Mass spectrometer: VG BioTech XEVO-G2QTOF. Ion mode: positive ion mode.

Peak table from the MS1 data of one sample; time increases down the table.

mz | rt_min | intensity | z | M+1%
528.055 | 3.97 | 4.5e2 | - | -
582.174 | 3.97 | 6.1e2 | - | -
725.218 | 3.98 | 5.8e2 | - | -
632.075 | 3.98 | 4.3e2 | - | -
182.081 | 3.98 | 7.8e2 | 1 | 15
725.236 | 3.98 | 5.8e2 | - | -
288.059 | 3.98 | 1.1e3 | - | -
492.149 | 3.98 | 9.4e2 | - | -
1210.246 | 3.98 | 3.9e2 | 1 | 85
632.084 | 3.99 | 6.4e2 | 1 | 51
225.150 | 3.99 | 5.4e2 | - | -
725.228 | 3.99 | 8.9e2 | 1 | 40
436.117 | 3.99 | 7.1e2 | - | -
436.130 | 3.99 | 5.8e2 | - | -
1158.323 | 3.99 | 7.2e2 | - | -
129.055 | 3.99 | 8.4e2 | - | -
1158.343 | 3.99 | 6.6e2 | 1 | 34
165.127 | 3.99 | 5.4e2 | - | -
311.122 | 4.00 | 4.0e2 | - | -
147.045 | 4.00 | 6.8e2 | - | -
207.136 | 4.00 | 9.7e2 | - | -
436.122 | 4.00 | 8.7e2 | - | -
145.048 | 4.00 | 3.9e2 | - | -
1157.334 | 4.00 | 7.4e2 | - | -
205.048 | 4.01 | 4.8e2 | - | -
503.185 | 4.01 | 1.2e3 | - | -
225.145 | 4.01 | 4.8e2 | - | -
503.205 | 4.01 | 9.6e2 | - | -
358.140 | 4.02 | 1.1e3 | 1 | 22
976.256 | 4.02 | 6.9e2 | - | -
725.222 | 4.02 | 4.7e2 | - | -
400.129 | 4.02 | 4.2e2 | - | -
144.068 | 4.02 | 7.2e2 | - | -
189.047 | 4.03 | 7.4e2 | - | -
324.130 | 4.03 | 4.3e2 | - | -
146.058 | 4.03 | 5.2e2 | - | -
341.137 | 4.03 | 1.1e3 | - | -
238.072 | 4.03 | 9.2e2 | - | -
207.063 | 4.03 | 5.2e2 | - | -
312.131 | 4.03 | 4.5e2 | 1 | 24
358.135 | 4.04 | 6.9e2 | - | -
137.060 | 4.04 | 7.0e2 | - | -
400.119 | 4.04 | 5.4e2 | - | -
189.050 | 4.04 | 4.0e2 | - | -
220.106 | 4.05 | 9.4e2 | - | -
341.141 | 4.05 | 6.5e2 | - | -
207.065 | 4.05 | 8.8e2 | - | -
189.090 | 4.06 | 5.0e2 | - | -
303.051 | 4.06 | 4.5e2 | - | -
186.958 | 4.06 | 5.6e2 | - | -
207.066 | 4.08 | 5.6e2 | - | -
128.951 | 4.08 | 5.0e2 | - | -
163.133 | 4.08 | 4.6e2 | - | -
206.082 | 4.08 | 1.1e3 | - | -
579.178 | 4.08 | 6.4e2 | - | -
130.967 | 4.08 | 4.0e2 | - | -
154.991 | 4.09 | 5.5e2 | - | -
461.131 | 4.09 | 4.6e2 | - | -
343.120 | 4.11 | 4.2e2 | - | -
130.967 | 4.11 | 5.3e2 | - | -
191.110 | 4.11 | 4.3e2 | - | -
182.986 | 4.11 | 5.9e2 | - | -
169.978 | 4.12 | 6.8e2 | - | -
154.990 | 4.12 | 4.9e2 | - | -
128.949 | 4.12 | 4.2e2 | - | -
207.065 | 4.13 | 7.0e2 | - | -
137.061 | 4.13 | 5.3e2 | - | -
130.067 | 4.13 | 3.9e2 | - | -
175.148 | 4.13 | 4.9e2 | - | -
498.260 | 4.13 | 1.0e3 | - | -
219.103 | 4.13 | 6.7e2 | - | -
337.105 | 4.13 | 4.7e2 | - | -
177.057 | 4.13 | 4.7e2 | - | -
186.954 | 4.14 | 7.0e2 | - | -
433.106 | 4.14 | 5.4e2 | - | -
219.065 | 4.14 | 4.7e2 | - | -
337.109 | 4.15 | 6.9e2 | - | -
219.100 | 4.15 | 5.8e2 | - | -
343.116 | 4.15 | 6.2e2 | - | -
473.176 | 4.15 | 3.9e2 | - | -
186.957 | 4.15 | 8.3e2 | - | -
489.142 | 4.15 | 5.9e2 | - | -
471.130 | 4.15 | 4.2e2 | - | -
182.986 | 4.15 | 4.0e2 | - | -
137.060 | 4.16 | 8.3e2 | - | -
337.104 | 4.16 | 6.4e2 | - | -
459.130 | 4.16 | 3.9e2 | 1 | 33
128.950 | 4.16 | 5.1e2 | - | -
458.122 | 4.16 | 4.1e2 | - | -
179.070 | 4.17 | 7.5e2 | - | -
182.191 | 4.19 | 7.9e2 | 1 | 17
441.137 | 4.19 | 7.9e2 | - | -
123.045 | 4.19 | 6.8e2 | - | -
207.139 | 4.19 | 4.2e2 | - | -
130.968 | 4.19 | 3.9e2 | - | -
512.207 | 4.19 | 6.2e2 | - | -
183.066 | 4.19 | 5.1e2 | - | -
224.067 | 4.20 | 8.7e2 | - | -
179.068 | 4.20 | 5.0e2 | - | -
512.198 | 4.20 | 7.8e2 | - | -
